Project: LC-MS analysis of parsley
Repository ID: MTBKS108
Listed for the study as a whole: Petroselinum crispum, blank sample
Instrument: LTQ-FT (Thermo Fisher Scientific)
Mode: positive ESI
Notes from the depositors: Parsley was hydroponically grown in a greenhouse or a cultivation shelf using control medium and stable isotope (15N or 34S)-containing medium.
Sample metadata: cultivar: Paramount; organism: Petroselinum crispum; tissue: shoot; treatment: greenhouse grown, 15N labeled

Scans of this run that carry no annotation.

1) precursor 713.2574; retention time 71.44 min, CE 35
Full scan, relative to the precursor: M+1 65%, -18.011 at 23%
262.9926 : 198,
289.0622 : 183,
291.1195 : 749,
299.1043 : 223,
311.1618 : 243,
315.1787 : 184,
321.3076 : 279,
323.3110 : 430,
334.7048 : 173,
341.0347 : 999,
356.7759 : 165,
395.1441 : 161,
410.4766 : 223,
423.2476 : 195,
437.3835 : 216,
477.3997 : 169,
501.4009 : 268,
519.4942 : 218,
540.6633 : 242,
541.3117 : 310,
543.5298 : 165,
549.0651 : 208,
551.2367 : 435,
567.2453 : 188,
582.8602 : 223,
589.1583 : 437,
594.9603 : 303,
597.4228 : 380,
623.9415 : 208,
653.6055 : 239,
667.3985 : 198,
677.1500 : 409,
680.1345 : 190,
681.2427 : 271,
694.1603 : 226,
695.2311 : 581

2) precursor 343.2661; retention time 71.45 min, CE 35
282.2667 : 14,
300.7892 : 10,
307.2310 : 36,
325.2800 : 999

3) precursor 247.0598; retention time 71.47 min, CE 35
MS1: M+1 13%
217.0555 : 18,
218.0284 : 29,
232.1153 : 507,
233.0005 : 999

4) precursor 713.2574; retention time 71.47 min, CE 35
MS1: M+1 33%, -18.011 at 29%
216.9740 : 177,
249.2313 : 156,
265.0035 : 309,
267.0364 : 156,
276.1138 : 173,
291.0667 : 365,
292.2285 : 166,
309.2826 : 282,
320.3940 : 672,
323.3564 : 202,
340.1947 : 190,
341.0035 : 999,
350.1212 : 188,
381.2842 : 190,
383.3119 : 156,
395.0464 : 156,
397.1970 : 169,
404.7178 : 184,
405.4370 : 258,
423.0189 : 184,
434.9597 : 156,
453.3796 : 178,
501.2227 : 497,
519.2264 : 862,
525.3461 : 471,
541.2883 : 342,
543.1456 : 374,
550.5424 : 177,
551.4114 : 255,
571.2727 : 398,
589.0192 : 816,
619.7756 : 178,
639.4028 : 331,
681.4024 : 451,
682.8898 : 653,
695.1107 : 878

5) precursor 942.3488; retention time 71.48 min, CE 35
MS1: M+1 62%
391.1287 : 282,
578.4996 : 152,
617.1198 : 283,
638.0334 : 179,
664.4181 : 298,
695.4841 : 235,
754.2451 : 139,
780.4618 : 902,
796.6393 : 999,
895.9512 : 179

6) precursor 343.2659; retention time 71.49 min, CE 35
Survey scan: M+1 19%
247.2784 : 11,
307.2240 : 32,
314.3166 : 82,
325.1548 : 999

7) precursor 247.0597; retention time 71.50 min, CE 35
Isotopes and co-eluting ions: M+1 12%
217.0907 : 15,
217.9926 : 29,
232.0937 : 442,
233.0667 : 999

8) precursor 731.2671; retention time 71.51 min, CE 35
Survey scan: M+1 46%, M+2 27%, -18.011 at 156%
297.2374 : 113,
337.1697 : 166,
353.3312 : 192,
365.4225 : 113,
385.1596 : 271,
409.4241 : 180,
441.1123 : 376,
446.1380 : 244,
464.5414 : 244,
467.3506 : 999,
481.2917 : 139,
501.4996 : 218,
510.1753 : 547,
510.9888 : 243,
515.2034 : 359,
519.0279 : 466,
521.0896 : 153,
527.3663 : 219,
539.4980 : 152,
549.2287 : 291,
551.3035 : 546,
558.4052 : 408,
567.3666 : 271,
569.4483 : 791,
573.5559 : 259,
597.2501 : 496,
611.1578 : 179,
615.4243 : 285,
627.0244 : 190,
646.8571 : 126,
657.4950 : 179,
680.3954 : 274,
685.2916 : 244,
711.8865 : 390,
713.1841 : 851

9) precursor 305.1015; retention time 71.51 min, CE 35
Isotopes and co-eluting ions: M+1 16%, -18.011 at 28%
203.0249 : 999,
287.1790 : 32

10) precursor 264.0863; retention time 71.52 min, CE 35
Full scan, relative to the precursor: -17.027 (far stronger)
90.8969 : 83,
109.0777 : 148,
112.9073 : 83,
116.9902 : 77,
119.0094 : 71,
120.9277 : 94,
133.9099 : 78,
134.9669 : 137,
136.1268 : 94,
144.1647 : 83,
146.9510 : 100,
148.0961 : 256,
151.1353 : 65,
159.0747 : 117,
164.2048 : 122,
177.0890 : 111,
179.9468 : 49,
191.0741 : 139,
202.2189 : 122,
204.1486 : 764,
205.2229 : 374,
206.1276 : 104,
206.9753 : 243,
207.9706 : 252,
218.0820 : 666,
219.2108 : 154,
220.2417 : 190,
222.1436 : 249,
223.1690 : 55,
233.8586 : 196,
234.9984 : 245,
236.0341 : 171,
245.0843 : 188,
246.2502 : 999,
246.9124 : 83,
249.2310 : 233

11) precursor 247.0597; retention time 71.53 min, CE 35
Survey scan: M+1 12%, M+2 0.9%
216.9955 : 15,
218.0721 : 34,
232.1478 : 419,
232.9860 : 999

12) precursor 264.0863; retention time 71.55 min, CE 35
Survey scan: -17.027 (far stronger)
109.0349 : 37,
115.9833 : 25,
121.0497 : 34,
122.8910 : 28,
134.0926 : 31,
134.8729 : 43,
137.0562 : 119,
146.0058 : 58,
147.9816 : 22,
160.0776 : 34,
161.1806 : 72,
164.9290 : 51,
172.0578 : 66,
173.1726 : 58,
190.2236 : 63,
192.2109 : 37,
205.0928 : 209,
206.2149 : 69,
216.9740 : 74,
218.0157 : 121,
219.2151 : 199,
222.8257 : 212,
232.2012 : 72,
235.9540 : 188,
238.0134 : 29,
243.1665 : 281,
245.2829 : 202,
246.2290 : 999,
247.2316 : 160,
248.1957 : 124,
256.8869 : 248

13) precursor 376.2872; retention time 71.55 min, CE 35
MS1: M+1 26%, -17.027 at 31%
130.9102 : 63,
137.1597 : 60,
163.1490 : 103,
166.9995 : 47,
190.9109 : 52,
215.2358 : 51,
217.0938 : 63,
221.9286 : 35,
235.0437 : 51,
238.2389 : 43,
240.1742 : 43,
245.9731 : 105,
251.3063 : 39,
258.1104 : 59,
259.9498 : 150,
264.1839 : 99,
266.9220 : 51,
267.7169 : 130,
274.0025 : 215,
299.1818 : 158,
316.8456 : 111,
317.9708 : 51,
326.3905 : 55,
329.3235 : 95,
330.0358 : 83,
331.3504 : 102,
332.1773 : 107,
334.0031 : 47,
334.8482 : 43,
339.8036 : 160,
340.7455 : 110,
357.3533 : 513,
358.2885 : 999,
359.2748 : 407,
362.3685 : 63,
367.9345 : 236

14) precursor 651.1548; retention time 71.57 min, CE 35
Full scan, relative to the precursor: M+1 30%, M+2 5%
271.0498 : 999,
403.0867 : 16,
433.0617 : 55,
475.1390 : 26,
519.1480 : 624,
565.0916 : 72,
632.8809 : 20

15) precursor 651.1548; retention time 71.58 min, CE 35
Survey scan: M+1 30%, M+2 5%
271.0582 : 999,
272.1475 : 758,
296.2248 : 11,
313.1446 : 29,
399.3092 : 15,
403.3552 : 19,
430.8986 : 10,
433.1316 : 19,
434.1438 : 85,
476.0122 : 24,
481.9340 : 22,
514.0101 : 12,
519.0969 : 191,
520.0972 : 970,
523.6249 : 19,
561.0981 : 13,
565.1603 : 20,
566.2243 : 76,
607.9797 : 17,
620.1366 : 11,
633.3953 : 39,
635.4350 : 14

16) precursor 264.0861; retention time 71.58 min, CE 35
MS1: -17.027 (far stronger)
96.9821 : 329,
121.0030 : 248,
123.0860 : 393,
127.0588 : 93,
138.9095 : 122,
146.0467 : 179,
149.9513 : 141,
151.0644 : 175,
163.0781 : 140,
166.1754 : 141,
176.1290 : 131,
202.8498 : 122,
204.9372 : 787,
206.9949 : 64,
208.1228 : 423,
219.1403 : 122,
220.0266 : 218,
222.1492 : 585,
223.2719 : 74,
228.1344 : 280,
234.1019 : 179,
235.2059 : 431,
236.1495 : 999,
240.9321 : 112,
243.2636 : 151,
247.1623 : 453,
248.9697 : 480,
252.9095 : 208

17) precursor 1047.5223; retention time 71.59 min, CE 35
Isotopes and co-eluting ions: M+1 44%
293.0739 : 36,
311.0847 : 513,
317.2841 : 34,
333.1723 : 19,
361.2287 : 52,
397.2579 : 28,
411.9231 : 27,
421.1446 : 19,
429.5219 : 24,
473.2408 : 91,
483.5742 : 42,
489.7751 : 112,
557.1545 : 49,
589.1984 : 27,
621.3013 : 70,
663.4762 : 25,
669.1680 : 31,
719.7234 : 106,
737.3112 : 118,
755.2857 : 97,
799.4474 : 114,
809.6659 : 35,
813.7330 : 23,
831.7844 : 57,
849.5248 : 159,
855.0824 : 44,
867.2325 : 419,
884.6223 : 113,
885.3485 : 999,
911.6285 : 22,
917.3464 : 389,
953.3292 : 39,
963.3799 : 22,
971.5967 : 100,
1011.2732 : 76,
1029.1674 : 266

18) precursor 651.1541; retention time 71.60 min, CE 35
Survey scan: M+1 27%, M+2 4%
271.0211 : 999,
313.1031 : 15,
403.2001 : 28,
433.0546 : 52,
475.1259 : 37,
501.3086 : 10,
519.1303 : 641,
565.0426 : 54,
632.6356 : 11

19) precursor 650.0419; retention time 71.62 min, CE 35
270.8892 : 381,
271.9854 : 295,
273.9487 : 293,
305.1213 : 139,
324.3465 : 192,
425.2781 : 999,
426.4096 : 290,
433.0776 : 159,
437.3270 : 898,
438.2643 : 196,
443.9662 : 252,
446.4743 : 158,
453.1613 : 424,
460.3642 : 165,
465.3220 : 335,
466.4189 : 165,
475.3911 : 212,
487.5746 : 197,
495.0941 : 190,
503.7065 : 260,
529.5497 : 172,
537.8021 : 191,
561.4605 : 219,
562.6008 : 192,
564.1870 : 192,
568.6166 : 179,
589.1301 : 138,
591.4664 : 163,
604.3311 : 474,
605.6763 : 209,
617.3773 : 316,
619.4353 : 203,
622.1956 : 195,
631.1120 : 364,
632.2299 : 472,
636.1322 : 306

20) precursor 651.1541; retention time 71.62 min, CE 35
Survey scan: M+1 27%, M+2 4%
271.0446 : 935,
272.1285 : 827,
277.2860 : 10,
314.2865 : 12,
331.2059 : 14,
339.3448 : 20,
351.2978 : 11,
404.0809 : 42,
433.1943 : 67,
433.9594 : 65,
465.3169 : 11,
466.4320 : 11,
476.1389 : 26,
479.4094 : 12,
502.1260 : 38,
519.0781 : 278,
520.1735 : 999,
565.2439 : 24,
565.9643 : 85,
591.6866 : 11,
616.3110 : 26,
633.4952 : 28,
634.3039 : 27,
643.1412 : 11

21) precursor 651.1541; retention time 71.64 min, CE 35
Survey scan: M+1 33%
271.0286 : 999,
403.1669 : 14,
433.1133 : 41,
475.3306 : 23,
501.2098 : 18,
519.0797 : 588,
565.1955 : 53,
606.8588 : 11,
633.2471 : 11

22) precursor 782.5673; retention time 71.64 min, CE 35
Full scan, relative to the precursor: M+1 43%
281.9188 : 432,
346.1837 : 137,
401.3519 : 935,
402.2055 : 675,
447.4891 : 81,
502.2419 : 324,
503.0520 : 137,
512.5643 : 146,
520.3358 : 310,
552.4722 : 131,
555.2424 : 506,
574.1848 : 165,
581.8713 : 206,
590.1946 : 287,
591.6797 : 193,
602.0596 : 216,
611.4141 : 613,
650.3441 : 423,
651.1216 : 81,
667.3192 : 290,
694.0849 : 409,
707.9169 : 478,
716.6628 : 103,
726.7456 : 93,
763.4465 : 275,
765.0026 : 999,
765.6495 : 135

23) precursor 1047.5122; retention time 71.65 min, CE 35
310.2063 : 52,
311.2538 : 282,
335.3435 : 25,
379.1899 : 51,
419.2150 : 53,
437.2390 : 28,
473.6927 : 27,
487.1675 : 27,
489.5026 : 160,
521.5190 : 22,
539.6660 : 45,
545.3613 : 25,
557.5719 : 111,
558.5718 : 23,
589.3502 : 27,
679.6128 : 43,
719.6084 : 104,
736.8844 : 63,
737.6434 : 35,
738.6377 : 23,
755.2603 : 208,
761.5998 : 22,
799.3865 : 28,
846.9834 : 28,
849.2798 : 95,
855.5946 : 31,
867.4081 : 487,
883.6461 : 78,
885.3215 : 999,
916.9498 : 128,
917.6067 : 117,
961.3140 : 40,
971.5548 : 86,
973.7491 : 39,
1011.4341 : 61,
1029.1526 : 418

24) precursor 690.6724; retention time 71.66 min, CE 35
278.1570 : 343,
279.1223 : 219,
283.2034 : 383,
307.9545 : 220,
312.3198 : 474,
325.0506 : 411,
328.3467 : 130,
331.3108 : 160,
375.4366 : 416,
401.4355 : 237,
476.9766 : 190,
483.4539 : 369,
491.2318 : 690,
500.3256 : 235,
504.9393 : 265,
521.9614 : 294,
535.7305 : 941,
545.6332 : 102,
556.5959 : 145,
560.2687 : 131,
595.4836 : 547,
597.2720 : 234,
600.3625 : 557,
602.6047 : 205,
604.1595 : 409,
628.0583 : 209,
630.7940 : 373,
632.0553 : 267,
643.5482 : 220,
644.3718 : 293,
659.1983 : 399,
668.0090 : 504,
672.4816 : 999,
673.1035 : 188

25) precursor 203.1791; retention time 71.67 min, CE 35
80.9965 : 72,
93.0282 : 12,
95.0064 : 172,
105.0093 : 95,
107.0358 : 74,
108.9961 : 111,
118.9070 : 156,
121.0352 : 123,
123.0265 : 35,
133.0114 : 507,
134.9442 : 10,
147.0851 : 999,
157.0052 : 15,
159.0877 : 13,
161.1080 : 263,
174.1526 : 39,
175.0589 : 418,
176.0836 : 10,
184.9700 : 44

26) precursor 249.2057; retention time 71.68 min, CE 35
114.8650 : 28,
116.9447 : 15,
173.0670 : 99,
175.0401 : 13,
189.1260 : 12,
203.1703 : 13,
205.0527 : 10,
219.1036 : 23,
221.0145 : 12,
228.0509 : 15,
228.7856 : 13,
231.1091 : 64,
233.1010 : 112,
234.0156 : 999

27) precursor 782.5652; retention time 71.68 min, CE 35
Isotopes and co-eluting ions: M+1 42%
365.0099 : 366,
390.3568 : 166,
391.9843 : 126,
399.1229 : 92,
401.2792 : 103,
402.4381 : 999,
411.0271 : 166,
419.1694 : 198,
423.2499 : 135,
440.5397 : 158,
502.5830 : 199,
520.6875 : 124,
522.1393 : 292,
550.5464 : 113,
554.5063 : 583,
602.0240 : 208,
621.3468 : 284,
648.4819 : 198,
650.2871 : 401,
676.5079 : 211,
702.3115 : 723,
736.4493 : 166,
739.7728 : 166,
764.0036 : 281,
764.7819 : 166

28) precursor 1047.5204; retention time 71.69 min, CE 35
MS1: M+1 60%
311.1302 : 584,
397.4225 : 38,
461.2692 : 22,
473.4193 : 30,
483.3955 : 38,
489.3821 : 142,
517.0281 : 24,
539.7418 : 65,
547.7722 : 34,
557.2020 : 111,
575.4705 : 27,
625.3385 : 32,
651.5790 : 41,
661.5723 : 23,
669.5509 : 31,
693.7868 : 37,
719.5927 : 230,
737.3931 : 215,
755.4148 : 287,
773.3181 : 34,
779.3580 : 88,
801.4204 : 87,
849.4241 : 156,
851.1346 : 22,
867.1266 : 229,
867.8601 : 91,
884.6193 : 81,
885.4100 : 999,
899.4656 : 61,
917.4176 : 101,
956.9554 : 25,
971.1951 : 22,
979.6583 : 24,
1011.5525 : 92,
1029.3212 : 542,
1030.1921 : 55

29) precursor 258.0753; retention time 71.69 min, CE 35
82.9092 : 39,
95.0336 : 114,
103.0623 : 39,
106.9121 : 42,
115.0930 : 61,
125.9881 : 56,
130.0882 : 124,
131.1470 : 30,
132.0383 : 55,
137.0220 : 27,
146.0109 : 50,
169.1169 : 47,
174.0291 : 25,
175.0077 : 129,
182.9279 : 30,
185.0803 : 42,
200.0848 : 98,
210.7685 : 61,
212.1772 : 54,
215.1156 : 67,
216.1055 : 67,
216.9890 : 112,
222.2726 : 262,
230.0739 : 152,
237.2092 : 511,
239.2025 : 477,
240.2748 : 999,
241.0674 : 122,
242.9652 : 33,
255.8913 : 25

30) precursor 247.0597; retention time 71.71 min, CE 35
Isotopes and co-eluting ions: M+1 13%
217.1029 : 31,
231.9734 : 999

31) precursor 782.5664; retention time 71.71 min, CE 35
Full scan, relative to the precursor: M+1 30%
260.1839 : 105,
280.8415 : 90,
316.2647 : 420,
401.1627 : 999,
402.1644 : 446,
412.3632 : 130,
455.0265 : 155,
466.8636 : 155,
502.1683 : 293,
539.3347 : 163,
549.2521 : 539,
565.3678 : 154,
596.2846 : 154,
607.5335 : 64,
615.0544 : 122,
616.8606 : 245,
619.6102 : 390,
620.3603 : 105,
649.8522 : 538,
652.5665 : 106,
705.8765 : 130,
719.0530 : 88,
722.5373 : 80,
738.1623 : 725,
746.4094 : 132,
747.3656 : 285,
763.6815 : 204,
764.6533 : 65

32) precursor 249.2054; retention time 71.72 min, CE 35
101.0175 : 10,
114.9054 : 41,
117.0489 : 20,
172.8885 : 111,
174.9980 : 11,
203.1475 : 15,
218.9999 : 26,
220.9901 : 19,
231.1809 : 72,
233.0320 : 101,
234.0479 : 999,
235.1617 : 23

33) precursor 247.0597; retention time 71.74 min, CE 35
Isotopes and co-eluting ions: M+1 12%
217.0883 : 28,
232.0214 : 999

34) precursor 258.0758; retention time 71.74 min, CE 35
76.9033 : 82,
97.0614 : 24,
107.9563 : 61,
109.0979 : 51,
128.8267 : 22,
131.8441 : 46,
136.8212 : 34,
141.8189 : 22,
144.9255 : 42,
145.9987 : 51,
147.1544 : 29,
155.9701 : 44,
157.1346 : 41,
158.0027 : 59,
159.2082 : 44,
170.1343 : 31,
173.1180 : 56,
188.1839 : 32,
194.0649 : 47,
196.9853 : 125,
198.0811 : 128,
199.0504 : 90,
202.0737 : 59,
203.0591 : 32,
214.0986 : 27,
216.2370 : 46,
222.0642 : 36,
223.2416 : 22,
226.2330 : 50,
229.2221 : 332,
230.0335 : 231,
230.7646 : 86,
239.1723 : 514,
240.2332 : 999,
243.1049 : 109,
243.9930 : 22

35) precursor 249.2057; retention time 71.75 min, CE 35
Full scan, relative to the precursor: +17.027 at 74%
100.8652 : 13,
114.9709 : 49,
173.0794 : 139,
175.0158 : 27,
189.1088 : 10,
203.1535 : 20,
219.0665 : 24,
220.9949 : 12,
231.0438 : 74,
233.2499 : 101,
234.0468 : 999

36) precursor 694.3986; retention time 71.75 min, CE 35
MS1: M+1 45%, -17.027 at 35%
243.1303 : 225,
270.9670 : 345,
313.1412 : 120,
335.2336 : 165,
337.3041 : 127,
353.3534 : 466,
380.1657 : 205,
427.2039 : 166,
446.3177 : 337,
449.0758 : 188,
449.7610 : 121,
482.5628 : 135,
497.4036 : 999,
512.2615 : 158,
514.6650 : 143,
521.6196 : 173,
545.4129 : 127,
546.0284 : 158,
549.2891 : 159,
551.1346 : 142,
562.0927 : 203,
578.5728 : 162,
595.6755 : 271,
606.2037 : 598,
606.9804 : 168,
622.1962 : 128,
633.6115 : 142,
643.9792 : 263,
645.3786 : 119,
646.3475 : 180,
650.3875 : 293,
657.2399 : 132,
659.3776 : 337,
663.7999 : 301,
675.8070 : 280,
676.6522 : 961

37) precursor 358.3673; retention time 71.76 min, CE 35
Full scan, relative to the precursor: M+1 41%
106.0406 : 31,
277.1951 : 21,
312.3674 : 31,
317.1272 : 15,
340.3848 : 999,
341.1651 : 25

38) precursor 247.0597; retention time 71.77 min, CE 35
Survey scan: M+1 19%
216.9843 : 31,
232.0341 : 999

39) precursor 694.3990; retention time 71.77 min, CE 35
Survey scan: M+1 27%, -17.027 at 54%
241.2679 : 108,
261.3226 : 152,
311.3249 : 98,
353.3260 : 936,
381.1250 : 176,
435.4609 : 127,
444.4928 : 88,
453.3682 : 88,
461.2759 : 177,
465.2070 : 220,
473.9121 : 183,
479.3724 : 269,
481.4002 : 263,
497.3246 : 999,
512.3326 : 122,
513.3475 : 103,
519.0798 : 122,
520.6942 : 118,
522.2755 : 380,
527.3013 : 93,
562.3412 : 162,
571.2161 : 284,
605.5955 : 98,
613.0169 : 236,
616.2446 : 122,
630.6816 : 211,
634.1232 : 108,
636.0798 : 83,
638.5222 : 78,
640.9177 : 170,
659.2739 : 287,
662.4499 : 132,
675.6218 : 772,
676.4185 : 444,
677.0430 : 243,
680.7640 : 152

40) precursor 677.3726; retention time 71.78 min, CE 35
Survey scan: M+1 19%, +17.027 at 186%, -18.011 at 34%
247.2368 : 74,
256.0120 : 61,
271.0281 : 123,
307.1252 : 65,
319.2455 : 78,
357.2938 : 196,
381.1406 : 74,
387.3331 : 58,
421.2998 : 69,
423.0281 : 81,
425.4017 : 82,
427.2465 : 98,
430.9984 : 61,
445.3602 : 91,
455.2809 : 135,
485.8254 : 82,
487.5455 : 131,
501.3552 : 57,
511.1932 : 173,
515.3813 : 65,
525.0256 : 103,
529.3998 : 74,
531.3864 : 98,
533.3375 : 352,
535.4006 : 63,
543.4007 : 98,
559.1189 : 82,
560.4207 : 148,
578.6183 : 156,
612.3974 : 282,
617.4737 : 65,
631.1887 : 65,
641.0858 : 143,
645.9509 : 181,
658.6060 : 245,
659.4028 : 999
